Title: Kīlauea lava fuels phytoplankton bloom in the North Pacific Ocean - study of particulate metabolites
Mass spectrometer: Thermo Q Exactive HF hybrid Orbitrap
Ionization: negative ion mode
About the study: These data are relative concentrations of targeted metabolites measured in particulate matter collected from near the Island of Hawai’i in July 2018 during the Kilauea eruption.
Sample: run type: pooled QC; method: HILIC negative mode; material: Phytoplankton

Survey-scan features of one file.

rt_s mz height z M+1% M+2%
618 357.9552 7.8e4 - - -
618 413.9170 4.6e4 - - -
618 359.9521 3.5e4 - - -
618 168.0494 3.0e4 - - -
620 61.0010 1.3e5 - - -
620 550.7696 4.5e4 - - -
620 417.1805 3.1e4 - - -
620 107.0491 1.9e4 - - -
621 250.0499 4.5e4 - - -
621 238.1281 3.6e4 - - -
621 285.0459 3.3e4 - - -
622 177.0399 5.4e4 - - -
622 216.0987 4.4e4 - - -
622 198.0438 3.7e4 - - -
622 157.0612 3.7e4 - - -
622 97.9720 3.6e4 - - -
622 152.8713 3.2e4 - - -
622 190.8919 3.0e4 - - -
622 269.9012 2.1e4 - - -
623 168.8315 2.4e5 - - -
623 180.8590 2.2e5 - - -
623 346.8799 2.0e5 1 25 21
623 178.8585 1.5e5 - - -
623 176.8583 1.3e5 - - -
623 177.8594 1.3e5 - - -
623 174.8604 1.2e5 - - -
623 179.8599 8.8e4 - - -
623 178.8146 3.6e4 - - -
623 179.0557 3.4e4 - - -
623 180.8551 3.2e4 - - -
623 181.8567 1.9e4 - - -
624 181.0713 1.9e5 - - -
624 96.9210 1.7e5 - - -
624 130.5035 2.9e4 - - -
625 61.1147 6.1e4 - - -
625 81.0446 6.0e4 - - -
625 372.8666 3.6e4 - - -
625 215.0921 3.0e4 - - -
625 116.8988 2.3e4 - - -
626 60.9831 8.1e4 - - -
626 84.9895 3.8e4 - - -
626 188.0925 2.6e4 - - -
626 155.0107 1.7e5 - - -
626 129.0183 5.6e4 - - -
626 251.0776 2.7e4 - - -
626 129.0547 2.1e4 - - -
626 94.9939 2.0e4 - - -
627 248.9349 1.1e5 - - -
627 143.0453 1.0e5 - - -
627 105.0183 6.1e4 - - -
627 99.0077 4.4e4 - - -
627 149.0447 4.4e4 - - -
627 149.0084 2.2e4 - - -
627 176.8428 2.2e4 - - -
628 108.9009 7.9e4 - - -
628 250.9317 7.7e4 - - -
628 393.2788 2.2e4 - - -
629 199.0374 4.4e4 - - -
629 166.0499 2.3e4 - - -
629 135.9202 2.2e4 - - -
629 152.0346 1.8e4 - - -
629 141.0006 1.6e4 - - -
630 106.0400 2.8e5 - - -
630 187.0608 1.7e5 - - -
630 140.0014 6.6e4 - - -
630 132.0558 3.9e4 - - -
630 228.0700 2.5e4 - - -
630 92.0243 2.5e4 - - -
630 140.0708 2.3e4 - - -
631 60.9673 3.3e4 - - -
631 191.8160 2.0e4 - - -
632 323.1022 5.7e4 - - -
632 355.8384 2.3e4 - - -
632 199.8047 1.9e4 - - -
633 193.0980 2.5e4 - - -
633 93.9220 2.2e4 - - -
633 168.0295 1.8e4 - - -
633 178.8147 1.8e4 - - -
633 147.0292 1.7e4 - - -
633 137.9174 1.3e4 - - -
634 94.9560 1.7e4 - - -
635 115.0026 2.2e5 - - -
635 203.0923 4.3e4 - - -
635 210.0900 3.7e4 - - -
635 174.9542 2.0e4 - - -
635 172.0722 1.8e4 - - -
636 160.0275 6.6e4 - - -
637 71.0126 1.2e5 - - -
637 214.0809 2.2e4 - - -
637 99.9691 1.7e4 - - -
637 132.9137 1.5e4 - - -
638 168.8356 2.4e4 - - -
639 106.0400 1.9e5 - - -
639 107.0353 4.6e4 - - -
639 407.0007 4.1e4 - - -
640 211.0012 3.0e4 - - -
640 172.8297 2.3e4 - - -
640 318.7201 2.1e4 - - -
640 130.9672 1.5e4 - - -
640 396.8658 1.4e4 - - -
640 127.8964 4.2e4 - - -
640 60.9673 1.7e4 - - -
641 152.9950 3.2e4 - - -
641 173.0814 2.9e4 - - -
641 137.0236 1.8e4 - - -
642 260.9182 2.7e4 - - -
642 245.1143 2.1e4 - - -
642 200.9507 1.8e4 - - -
642 254.9387 1.8e4 - - -
643 167.0127 2.9e5 - - -
644 198.9540 2.5e5 - - -
644 283.1304 1.4e5 1 17 -
644 168.0177 9.3e4 - - -
644 124.0142 5.9e4 - - -
644 281.0881 3.6e4 - - -
644 98.9729 2.2e4 - - -
644 100.9248 2.0e4 - - -
644 385.0663 1.6e4 - - -
645 265.1197 7.5e4 - - -
645 267.1110 4.4e4 - - -
645 166.0129 2.3e4 - - -
645 309.1099 2.1e4 - - -
645 620.9994 2.1e4 - - -
646 99.9247 1.6e5 - - -
646 224.0696 1.8e4 - - -
647 174.0452 4.6e4 - - -
647 677.9982 2.3e4 - - -
647 221.1294 1.5e4 - - -
647 150.0011 1.4e4 - - -
648 802.6727 7.8e4 - - -
648 767.3364 6.1e4 - - -
648 79.9562 2.4e4 - - -
649 838.0071 3.1e5 - - -
649 837.3421 2.2e5 - - -
649 338.9665 2.1e5 1 17 79
649 236.1141 2.1e5 1 16 -
649 286.1067 1.8e5 1 10 33
649 836.0105 1.8e5 - - -
649 836.6759 1.6e5 - - -
649 696.0001 1.4e5 1 20 -
649 840.0044 1.4e5 1 45 -
649 302.9899 1.3e5 - - -
649 301.9830 1.2e5 - - -
649 693.3365 1.2e5 - - -
649 356.9834 1.2e5 - - -
649 354.9864 1.1e5 - - -
649 696.6658 1.0e5 - - -
649 692.6704 8.8e4 - - -
649 802.0065 8.8e4 - - -
649 642.3296 7.2e4 - - -
649 463.9884 6.7e4 - - -
649 783.6739 6.5e4 - - -
649 516.6597 6.4e4 3 80 -
649 488.4935 6.3e4 - - -
649 764.6739 6.2e4 - - -
649 304.9871 5.5e4 - - -
649 658.0014 5.4e4 - - -
649 840.6697 5.3e4 3 115 -
649 605.6623 5.2e4 - - -
649 835.0123 4.6e4 - - -
649 661.3292 4.5e4 - - -
649 587.9955 3.7e4 - - -
649 543.4943 3.6e4 - - -
649 623.3314 3.6e4 - - -
649 800.0090 3.5e4 - - -
649 817.6769 3.4e4 - - -
649 837.5078 3.3e4 - - -
649 342.9604 2.9e4 - - -
649 757.5044 2.8e4 - - -
649 756.5052 2.7e4 - - -
649 514.6620 2.5e4 - - -
649 518.9891 2.4e4 - - -
649 380.4897 2.2e4 - - -
649 748.3365 2.1e4 - - -
649 396.9126 2.0e4 - - -
650 838.6732 1.8e5 - - -
650 498.3257 1.7e5 - - -
650 515.9930 1.3e5 1 40 -
650 835.3444 1.2e5 - - -
650 303.9801 1.1e5 - - -
650 765.3380 8.0e4 - - -
650 199.9699 7.7e4 - - -
650 803.3377 7.1e4 - - -
650 235.9202 6.1e4 - - -
650 515.3274 6.0e4 - - -
650 596.4970 5.9e4 - - -
650 236.9164 5.8e4 - - -
650 624.9952 5.6e4 - - -
650 156.9424 4.7e4 - - -
650 428.3201 4.6e4 - - -
650 487.4944 4.3e4 - - -
650 781.6740 4.2e4 3 85 -
650 146.9662 4.0e4 - - -
650 696.3334 3.9e4 - - -
650 499.9898 3.9e4 - - -
650 544.4918 3.7e4 - - -
650 409.3204 3.4e4 - - -
650 599.4929 3.2e4 - - -
650 438.4853 2.9e4 - - -
650 541.4970 2.8e4 - - -
